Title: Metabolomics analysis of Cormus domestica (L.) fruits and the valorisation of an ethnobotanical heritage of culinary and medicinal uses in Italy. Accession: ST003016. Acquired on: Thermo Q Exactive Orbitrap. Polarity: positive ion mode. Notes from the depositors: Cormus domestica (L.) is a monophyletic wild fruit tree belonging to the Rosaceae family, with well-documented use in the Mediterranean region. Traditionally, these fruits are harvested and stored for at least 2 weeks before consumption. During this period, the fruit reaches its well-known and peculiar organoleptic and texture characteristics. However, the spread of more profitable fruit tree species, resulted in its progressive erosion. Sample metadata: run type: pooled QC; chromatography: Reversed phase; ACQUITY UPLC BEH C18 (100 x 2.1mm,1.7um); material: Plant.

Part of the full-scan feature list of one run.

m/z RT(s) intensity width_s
469.365 696 1.4e7 2
87.080 699 5.1e7 3
116.986 700 8.6e7 3
90.977 700 2.5e7 3
87.080 701 5.5e7 1
133.034 702 4.7e7 41
90.977 702 2.7e7 8
149.012 703 1.0e8 56
116.986 704 8.9e7 3
133.034 704 5.0e7 2
87.080 705 5.6e7 6
133.034 707 5.0e7 3
116.986 708 8.7e7 3
116.986 710 9.0e7 3
87.080 711 5.2e7 1
133.034 712 5.3e7 4
149.012 713 1.1e8 17
87.080 713 4.6e7 2
116.986 718 8.7e7 5
116.986 719 8.7e7 3
87.080 720 5.0e7 1
569.382 722 1.6e8 3
547.399 722 6.9e7 3
149.012 723 1.0e8 3
497.396 724 2.6e7 3
685.435 724 1.4e7 2
116.986 725 8.6e7 1
116.986 726 8.9e7 2
133.034 726 5.7e7 14
116.986 728 9.0e7 4
87.080 728 5.8e7 3
133.034 730 5.9e7 4
149.012 730 1.1e8 8
149.012 733 1.1e8 1
116.986 736 9.2e7 3
149.012 736 1.1e8 4
87.080 736 5.2e7 2
90.977 737 2.9e7 29
116.986 738 9.3e7 5
133.034 741 6.7e7 12
116.986 743 9.2e7 2
87.080 743 5.4e7 8
133.034 744 6.7e7 2
149.012 744 1.2e8 10
116.986 747 9.5e7 2
87.080 748 5.6e7 3
116.986 752 9.7e7 8
90.977 752 3.2e7 22
102.128 752 1.8e7 141
87.080 757 5.3e7 3
88.112 758 1.3e7 139
74.096 759 2.4e7 124
116.986 760 9.8e7 8
134.996 760 1.3e7 126
149.012 761 1.2e8 14
90.977 761 3.3e7 11
553.459 762 4.9e7 3
569.432 762 1.1e7 3
149.012 762 1.2e8 2
615.495 763 1.7e7 3
116.986 765 9.7e7 3
226.951 765 2.6e7 114
158.964 765 1.3e7 117
87.080 767 5.2e7 3
133.034 768 8.2e7 21
116.986 769 9.9e7 3
133.034 772 8.0e7 3
87.080 772 5.6e7 5
116.986 772 1.0e8 3
90.977 773 3.1e7 9
87.080 774 5.6e7 3
116.986 775 1.1e8 3
133.034 775 8.3e7 3
199.130 775 1.0e7 67
301.141 777 1.2e7 128
116.986 778 1.3e8 2
84.960 778 2.3e7 94
116.986 779 1.6e8 1
165.061 779 1.8e7 88
87.080 779 5.1e7 2
133.034 781 9.6e7 11
84.960 781 3.9e7 3
134.035 782 1.2e7 84
116.986 782 2.9e8 3
172.979 782 1.4e8 3
101.008 782 1.2e7 67
135.032 783 2.0e7 63
125.986 783 1.5e7 11
116.986 783 2.9e8 2
84.960 783 5.2e7 3
134.996 783 3.4e7 9
177.007 783 1.3e7 14
172.978 784 2.4e8 2
149.012 784 3.3e8 15
158.012 784 2.0e7 14
167.022 784 1.2e7 13
181.038 785 2.2e7 13
103.006 785 1.8e7 15
272.907 785 1.1e7 8
120.979 785 1.8e7 15
172.978 785 3.1e8 2
270.910 785 2.0e7 8
116.986 786 2.8e8 2
140.952 786 1.1e8 11
84.960 786 5.0e7 3
144.948 786 4.3e7 11
149.953 786 2.6e7 11
176.974 786 1.2e8 11
328.900 786 1.6e7 6
172.978 786 3.2e8 7
181.979 786 3.8e7 11
166.985 786 2.0e7 14
185.974 786 1.5e7 11
326.903 786 1.4e7 6
175.985 787 2.0e7 14
134.996 788 2.7e7 7
118.979 789 3.0e7 24
132.958 789 2.5e7 22
173.985 789 1.4e7 21
87.080 790 6.6e7 2
84.960 790 3.8e7 1
125.986 790 1.0e7 4
164.984 790 6.0e7 17
151.005 790 2.1e7 19
139.054 790 1.1e7 12
153.070 790 1.5e7 7
87.080 791 6.9e7 2
101.096 791 3.1e7 137
75.044 791 1.5e7 148
84.960 791 3.4e7 3
87.080 792 6.7e7 2
87.080 793 5.4e7 2
126.981 796 8.4e7 3
144.982 796 1.6e7 8
126.981 797 8.8e7 4
171.979 797 3.2e7 7
135.982 797 2.8e7 8
173.977 797 1.4e7 3
139.953 797 1.4e7 8
173.977 798 1.3e7 4
116.986 800 4.3e7 4
163.976 807 2.7e7 30
173.029 807 2.4e7 23
116.986 810 1.9e7 8
